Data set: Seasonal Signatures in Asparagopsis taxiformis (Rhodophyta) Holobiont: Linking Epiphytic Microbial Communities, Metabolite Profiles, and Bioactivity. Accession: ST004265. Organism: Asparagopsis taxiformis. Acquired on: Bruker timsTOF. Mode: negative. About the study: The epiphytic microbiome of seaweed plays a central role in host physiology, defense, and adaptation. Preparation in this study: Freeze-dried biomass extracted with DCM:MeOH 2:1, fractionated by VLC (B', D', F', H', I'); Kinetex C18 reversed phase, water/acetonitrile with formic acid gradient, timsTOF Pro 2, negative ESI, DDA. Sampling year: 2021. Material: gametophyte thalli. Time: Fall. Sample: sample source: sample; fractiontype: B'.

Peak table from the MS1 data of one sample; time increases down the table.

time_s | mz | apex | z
657 | 736.438 | 2.3e3 | -
657 | 683.336 | 2.0e3 | -
657 | 562.440 | 1.9e3 | -
657 | 612.385 | 1.4e3 | -
657 | 689.214 | 1.2e3 | -
659 | 525.310 | 3.4e3 | 1
659 | 279.813 | 2.6e3 | -
659 | 601.355 | 2.1e3 | -
659 | 691.482 | 2.0e3 | -
659 | 253.093 | 2.0e3 | -
659 | 681.454 | 1.8e3 | -
659 | 198.840 | 1.8e3 | -
659 | 918.301 | 1.6e3 | -
659 | 753.546 | 1.5e3 | -
659 | 688.931 | 1.5e3 | -
661 | 288.779 | 3.3e3 | -
661 | 723.455 | 3.1e3 | -
661 | 700.610 | 3.1e3 | -
661 | 196.843 | 2.9e3 | -
661 | 189.874 | 2.8e3 | -
661 | 714.624 | 2.7e3 | -
661 | 101.934 | 2.6e3 | -
661 | 589.448 | 2.6e3 | -
661 | 705.500 | 2.5e3 | -
661 | 846.638 | 2.4e3 | 1
661 | 144.965 | 2.2e3 | -
661 | 808.531 | 1.9e3 | -
661 | 625.399 | 1.6e3 | -
661 | 282.253 | 1.4e3 | -
661 | 688.962 | 1.3e3 | -
663 | 735.527 | 2.6e3 | 1
663 | 646.516 | 1.7e3 | -
663 | 762.503 | 1.6e3 | -
663 | 689.255 | 1.1e3 | -
664 | 172.911 | 3.2e3 | -
664 | 240.792 | 3.1e3 | -
664 | 759.617 | 2.9e3 | 1
664 | 973.386 | 2.8e3 | -
664 | 541.353 | 2.5e3 | -
664 | 709.489 | 2.2e3 | -
664 | 582.359 | 1.9e3 | -
664 | 983.414 | 1.9e3 | -
664 | 586.362 | 1.9e3 | -
664 | 975.384 | 1.8e3 | -
664 | 325.185 | 1.6e3 | -
664 | 404.328 | 1.3e3 | -
664 | 671.351 | 1.3e3 | -
666 | 242.790 | 3.5e3 | -
666 | 798.555 | 2.9e3 | -
666 | 262.839 | 2.9e3 | -
666 | 127.001 | 2.8e3 | -
666 | 311.118 | 2.6e3 | -
666 | 833.677 | 2.6e3 | -
666 | 997.429 | 2.5e3 | -
666 | 463.343 | 1.9e3 | -
666 | 659.379 | 1.6e3 | -
666 | 702.305 | 1.5e3 | -
666 | 688.422 | 1.5e3 | -
666 | 130.993 | 1.2e3 | -
666 | 297.243 | 1.2e3 | -
666 | 688.814 | 1.2e3 | -
667 | 770.488 | 1.7e3 | -
667 | 591.431 | 1.6e3 | -
667 | 671.295 | 1.4e3 | -
667 | 760.543 | 1.3e3 | -
667 | 242.076 | 1.3e3 | -
669 | 487.269 | 3.0e3 | -
669 | 239.094 | 2.7e3 | -
669 | 158.939 | 2.0e3 | -
669 | 657.457 | 1.9e3 | -
669 | 762.550 | 1.6e3 | -
669 | 171.103 | 1.5e3 | -
671 | 721.547 | 2.3e3 | -
671 | 799.557 | 1.7e3 | -
671 | 722.423 | 1.5e3 | -
671 | 545.210 | 1.3e3 | -
671 | 339.200 | 1.3e3 | -
671 | 689.164 | 1.2e3 | -
671 | 688.998 | 1.2e3 | -
672 | 802.623 | 3.5e3 | 1
672 | 131.944 | 2.0e3 | -
672 | 469.229 | 1.9e3 | -
673 | 483.325 | 2.4e3 | -
673 | 473.294 | 2.3e3 | -
675 | 481.331 | 3.1e3 | -
675 | 292.892 | 2.7e3 | -
675 | 115.921 | 2.4e3 | -
675 | 326.270 | 2.3e3 | -
675 | 711.091 | 2.1e3 | -
675 | 709.093 | 1.8e3 | -
675 | 384.175 | 1.3e3 | -
676 | 517.283 | 2.8e3 | -
676 | 405.037 | 2.7e3 | -
676 | 556.302 | 2.6e3 | -
676 | 681.048 | 1.6e3 | -
676 | 456.271 | 1.3e3 | -
676 | 666.302 | 1.3e3 | -
678 | 391.021 | 2.1e3 | -
678 | 420.187 | 1.2e3 | -
681 | 840.477 | 2.3e3 | 1
